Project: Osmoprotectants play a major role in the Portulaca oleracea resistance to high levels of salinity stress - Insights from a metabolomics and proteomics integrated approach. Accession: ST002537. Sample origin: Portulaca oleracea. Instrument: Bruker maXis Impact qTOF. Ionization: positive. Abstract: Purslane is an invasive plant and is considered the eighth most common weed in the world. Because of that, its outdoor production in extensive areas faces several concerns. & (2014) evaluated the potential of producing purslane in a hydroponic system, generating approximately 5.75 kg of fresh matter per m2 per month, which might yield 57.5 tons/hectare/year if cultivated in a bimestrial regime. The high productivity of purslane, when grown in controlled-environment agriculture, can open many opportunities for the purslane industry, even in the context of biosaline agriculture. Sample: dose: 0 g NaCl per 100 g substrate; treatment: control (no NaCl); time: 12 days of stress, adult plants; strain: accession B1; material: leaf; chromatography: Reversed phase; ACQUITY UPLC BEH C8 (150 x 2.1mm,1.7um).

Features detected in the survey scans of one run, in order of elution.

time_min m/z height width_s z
8.02 229.1 1.4e3 2 -
8.03 209.2 2.1e3 2 -
8.04 191.1 1.9e3 3 -
8.06 427.1 1.5e3 3 -
8.06 189.1 1.5e3 3 -
8.10 415.1 1.4e3 3 -
8.12 137.1 1.5e3 2 -
8.12 476.3 1.2e3 3 -
8.23 119.1 1.7e3 4 -
8.24 412.2 1.7e3 3 -
8.24 255.1 1.6e3 2 -
8.28 610.3 3.1e3 4 -
8.29 197.1 1.7e3 3 -
8.35 96.0 1.8e3 15 -
8.36 273.1 1.8e3 3 -
8.36 339.1 1.7e3 7 -
8.36 251.1 2.5e3 3 -
8.36 269.1 2.1e3 4 -
8.37 195.1 3.2e3 5 -
8.37 325.1 1.9e3 4 -
8.37 829.2 1.6e3 3 -
8.38 389.1 2.5e3 4 -
8.38 207.1 1.4e3 5 -
8.39 367.2 1.5e3 3 -
8.39 355.2 2.6e3 4 -
8.39 384.2 1.7e3 2 -
8.40 349.1 3.0e3 4 -
8.40 153.1 1.7e3 3 -
8.44 672.2 1.5e3 2 -
8.46 177.1 1.7e3 2 -
8.46 96.0 1.6e3 4 -
8.46 858.2 1.6e3 3 -
8.46 219.1 1.2e3 3 -
8.46 119.1 1.7e3 18 -
8.48 105.0 1.8e3 9 -
8.52 325.1 3.0e3 3 -
8.53 96.0 1.5e3 4 -
8.54 238.0 2.0e3 3 -
8.55 237.1 1.8e3 3 -
8.55 658.2 1.6e3 1 -
8.56 219.1 1.7e3 3 -
8.58 386.1 1.7e3 2 -
8.61 189.1 1.9e3 4 -
8.64 872.3 1.6e3 1 -
8.66 563.2 2.1e3 3 -
8.66 241.1 2.3e3 3 -
8.68 379.1 2.2e3 4 -
8.72 269.1 1.5e3 1 -
8.72 610.3 1.8e3 3 -
8.78 225.1 1.9e3 13 -
8.78 96.0 1.9e3 6 -
8.79 249.1 2.7e3 4 -
8.79 103.1 2.2e3 166 -
8.79 249.1 1.4e3 3 -
8.81 600.3 2.4e3 4 -
8.81 97.0 1.4e3 3 -
8.82 325.1 2.8e3 4 -
8.82 324.2 2.1e3 3 -
8.82 424.2 1.2e3 3 -
8.84 167.1 2.2e3 4 -
8.84 245.1 2.0e3 2 -
8.84 203.0 1.4e3 2 -
8.84 439.1 2.6e3 4 -
8.84 436.2 1.7e3 3 -
8.84 455.1 1.6e3 3 -
8.84 720.3 1.2e3 1 -
8.85 441.2 2.2e3 2 -
8.85 818.4 2.1e3 2 -
8.85 123.1 1.7e3 2 -
8.88 119.1 1.6e3 28 -
8.92 96.0 1.5e3 3 -
8.94 97.0 1.2e3 2 -
8.95 340.2 2.7e3 3 -
8.96 96.5 1.5e3 2 -
8.97 127.0 2.1e3 4 -
8.98 231.0 3.1e3 4 -
8.98 359.1 2.5e3 4 -
8.99 189.1 1.8e3 2 -
8.99 361.1 1.7e3 2 -
9.00 342.2 2.2e3 4 -
9.03 225.1 1.6e3 7 -
9.05 249.1 1.9e3 3 -
9.06 105.0 1.4e3 7 -
9.07 441.2 1.6e3 2 -
9.09 325.1 1.9e3 5 -
9.10 448.2 2.2e3 5 -
9.12 177.1 2.0e3 10 -
9.13 453.2 1.8e3 4 -
9.15 339.1 2.0e3 4 -
9.15 105.0 1.5e3 4 -
9.16 725.3 2.0e3 4 -
9.17 378.2 2.4e3 5 -
9.17 274.2 3.0e3 5 -
9.17 394.2 1.4e3 2 -
9.18 119.1 1.8e3 5 -
9.18 96.5 1.2e3 2 -
9.19 453.2 2.2e3 3 -
9.19 448.2 1.7e3 3 -
9.21 324.2 2.3e3 3 -
9.21 251.1 1.9e3 3 -
9.23 285.3 1.4e3 2 -
9.23 695.3 1.8e3 4 -
9.23 493.2 1.2e3 2 -
9.24 711.3 2.8e3 5 -
9.24 225.1 1.8e3 13 -
9.26 712.3 1.6e3 2 -
9.27 209.2 1.7e3 3 -
9.30 231.0 2.5e3 8 -
9.30 409.1 1.9e3 3 -
9.30 526.2 1.8e3 6 -
9.30 105.0 1.3e3 3 -
9.33 463.2 2.1e3 3 -
9.34 693.3 1.4e3 3 -
9.38 331.1 2.0e3 4 -
9.38 249.1 2.3e3 5 -
9.39 105.0 1.4e3 4 -
9.39 313.1 1.5e3 3 -
9.39 119.1 1.5e3 13 -
9.40 96.0 2.2e3 23 -
9.40 97.0 1.7e3 6 -
9.45 339.1 1.6e3 2 -
9.45 163.0 1.6e3 3 -
9.47 149.0 2.3e3 114 -
9.50 225.1 1.3e3 2 -
9.55 450.2 1.9e3 3 -
9.55 486.1 1.5e3 2 -
9.56 235.1 2.1e3 3 -
9.61 748.3 2.1e3 3 -
9.63 142.0 1.5e3 12 -
9.64 105.0 2.0e3 9 -
9.65 119.1 1.8e3 10 -
9.66 552.2 2.7e3 4 -
9.67 746.3 2.3e3 4 -
9.67 96.5 1.5e3 4 -
9.69 142.0 1.4e3 2 -
9.70 324.2 3.0e3 4 -
9.72 306.2 2.5e3 4 -
9.74 142.0 1.5e3 2 -
9.74 96.5 1.3e3 3 -
9.74 693.3 2.0e3 5 -
9.76 538.2 2.1e3 4 -
9.78 186.0 1.2e3 2 -
9.83 195.1 2.3e3 4 -
9.83 472.1 1.7e3 4 -
9.83 142.0 1.6e3 6 -
9.84 249.1 3.1e3 5 -
9.84 153.1 3.0e3 8 -
9.84 436.2 2.5e3 8 -
9.84 239.2 2.1e3 3 -
9.84 365.2 1.9e3 4 -
9.84 527.2 2.2e3 3 -
9.84 231.1 1.3e3 3 -
9.85 457.1 2.4e3 5 -
9.85 237.1 1.2e3 3 -
9.86 96.5 1.5e3 6 -
9.89 342.2 1.9e3 4 -
9.90 119.1 2.0e3 11 -
9.90 442.3 1.8e3 2 -
9.90 671.4 1.5e3 3 -
9.92 325.1 1.8e3 3 -
9.93 142.0 1.3e3 3 -
9.94 105.0 1.7e3 6 -
9.94 186.0 1.4e3 6 -
9.96 337.1 2.9e3 5 -
9.96 98.5 1.8e3 4 -
9.97 209.1 1.5e3 2 -
9.98 186.2 1.7e3 3 -
10.00 203.0 1.3e3 3 -
10.03 378.2 1.7e3 4 -
10.03 96.5 1.5e3 7 -
10.03 132.1 2.8e3 4 -
10.03 258.2 1.9e3 3 -
10.04 142.0 1.4e3 6 -
10.06 105.0 1.2e3 2 -
10.10 725.3 2.0e3 3 -
10.13 108.5 1.2e3 4 -
10.14 276.2 1.3e3 3 -
10.14 362.2 1.4e3 3 -
10.15 105.0 1.8e3 6 -
10.15 142.0 1.6e3 4 -
10.16 466.3 1.8e3 2 -
10.17 96.5 1.2e3 4 -
10.19 538.2 1.2e3 2 -
10.21 186.0 1.5e3 3 -
10.22 108.5 1.5e3 3 -
10.24 119.1 1.7e3 21 -
10.24 142.0 1.6e3 9 -
10.24 377.1 1.4e3 2 -
10.25 435.1 2.3e3 4 -
10.26 96.5 1.5e3 2 -
10.29 585.2 2.5e3 5 -
10.30 601.2 1.6e3 2 -
10.31 186.0 1.2e3 3 -
10.32 225.1 1.7e3 54 -
10.33 108.5 1.6e3 3 -
10.35 98.5 2.2e3 21 -
10.37 96.5 1.7e3 2 -
10.43 105.0 1.6e3 15 -
10.45 119.1 1.7e3 6 -
10.45 186.0 1.4e3 12 -
